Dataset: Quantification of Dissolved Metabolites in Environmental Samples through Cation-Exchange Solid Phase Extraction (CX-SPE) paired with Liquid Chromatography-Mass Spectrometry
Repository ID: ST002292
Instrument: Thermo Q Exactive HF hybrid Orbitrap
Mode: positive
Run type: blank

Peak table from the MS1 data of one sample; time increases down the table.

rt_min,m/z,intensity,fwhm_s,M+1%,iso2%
0.16,358.201,2.6e4,6,-,-
0.16,226.107,2.3e4,14,-,-
0.18,336.180,7.2e4,123,-,-
0.18,94.025,4.6e4,21,-,-
0.18,252.137,4.0e4,38,-,-
0.18,178.058,3.6e4,15,-,-
0.18,302.138,2.8e4,60,-,-
0.18,297.192,2.8e4,4,-,-
0.18,220.133,2.4e4,37,-,-
0.18,252.123,2.0e4,12,-,-
0.20,364.211,2.7e4,30,-,-
0.20,352.259,2.2e4,6,-,-
0.20,167.118,2.0e4,39,-,-
0.22,88.051,5.0e4,67,-,-
0.22,136.076,3.2e4,66,-,-
0.22,140.143,2.1e4,13,-,-
0.23,91.051,9.4e4,61,-,-
0.23,136.971,8.4e4,25,-,-
0.23,138.969,8.3e4,28,-,-
0.23,398.125,6.4e4,32,-,-
0.23,101.079,3.5e4,45,-,-
0.23,300.195,3.2e4,29,-,-
0.23,78.956,3.1e4,81,-,-
0.23,298.176,3.0e4,77,-,-
0.23,249.123,2.8e4,80,-,-
0.23,92.008,2.3e4,9,-,-
0.23,251.054,2.0e4,8,-,-
0.23,313.143,1.9e4,11,-,-
0.25,90.011,4.7e4,18,-,-
0.25,108.081,4.4e4,22,-,-
0.25,130.065,2.8e4,45,-,-
0.25,342.107,2.1e4,8,-,-
0.25,227.740,2.1e4,5,-,-
0.25,140.071,1.9e4,10,-,-
0.28,512.503,2.9e4,87,-,-
0.28,216.096,2.1e4,9,-,-
0.28,286.212,1.9e4,20,-,-
0.28,105.074,1.5e4,6,-,-
0.30,394.233,4.9e4,39,-,-
0.30,505.120,1.8e4,11,-,-
0.31,256.059,6.6e4,83,-,-
0.31,144.927,5.0e4,59,-,-
0.31,317.171,2.1e4,13,-,-
0.31,170.027,1.9e4,5,-,-
0.31,150.128,1.7e4,9,-,-
0.31,289.176,1.6e4,6,-,-
0.33,355.103,5.2e4,31,-,-
0.33,121.076,2.3e4,19,-,-
0.33,161.096,2.1e4,37,-,-
0.33,247.166,2.1e4,12,-,-
0.34,154.086,2.2e4,39,-,-
0.34,371.327,2.1e4,14,-,-
0.34,100.040,1.6e4,7,-,-
0.34,390.238,1.4e4,6,-,-
0.36,211.297,2.8e4,66,-,-
0.36,416.214,2.0e4,17,-,-
0.38,213.094,1.2e5,26,-,-
0.38,177.113,1.8e4,25,-,-
0.38,234.185,1.5e4,8,-,-
0.41,313.996,5.4e4,125,-,-
0.41,252.025,2.8e4,42,-,-
0.41,255.207,2.0e4,66,-,-
0.41,155.081,2.0e4,9,-,-
0.41,314.179,2.0e4,34,-,-
0.41,166.086,1.8e4,15,-,-
0.41,180.109,1.7e4,7,-,-
0.42,282.030,7.8e4,82,-,-
0.42,135.102,2.4e4,34,-,-
0.42,115.076,2.3e4,20,-,-
0.44,467.146,4.2e4,79,-,-
0.44,164.118,1.9e4,17,-,-
0.44,251.985,1.9e4,15,-,-
0.44,397.140,1.7e4,9,-,-
0.44,120.066,1.7e4,12,-,-
0.44,213.160,1.7e4,6,-,-
0.44,170.096,1.6e4,6,-,-
0.46,294.952,6.1e4,112,-,-
0.46,226.107,2.3e4,12,-,-
0.46,182.190,2.2e4,10,-,-
0.46,388.196,1.9e4,20,-,-
0.46,251.223,1.6e4,6,-,-
0.47,166.975,8.1e4,83,-,-
0.47,405.053,7.1e4,346,-,-
0.47,314.017,2.5e4,78,-,-
0.47,179.035,2.3e4,23,-,-
0.47,318.300,2.1e4,18,-,-
0.47,215.103,2.0e4,7,-,-
0.47,156.102,2.0e4,46,-,-
0.47,150.112,2.0e4,10,-,-
0.47,316.321,1.8e4,15,-,-
0.47,119.086,1.7e4,5,-,-
0.47,89.060,1.6e4,10,-,-
0.49,299.160,2.2e4,21,-,-
0.49,212.164,2.2e4,7,-,-
0.49,227.183,1.9e4,7,-,-
0.49,432.387,1.9e4,23,-,-
0.49,132.056,1.7e4,8,-,-
0.49,345.180,1.7e4,4,-,-
0.50,61.061,2.3e4,67,-,-
0.50,209.128,1.9e4,6,-,-
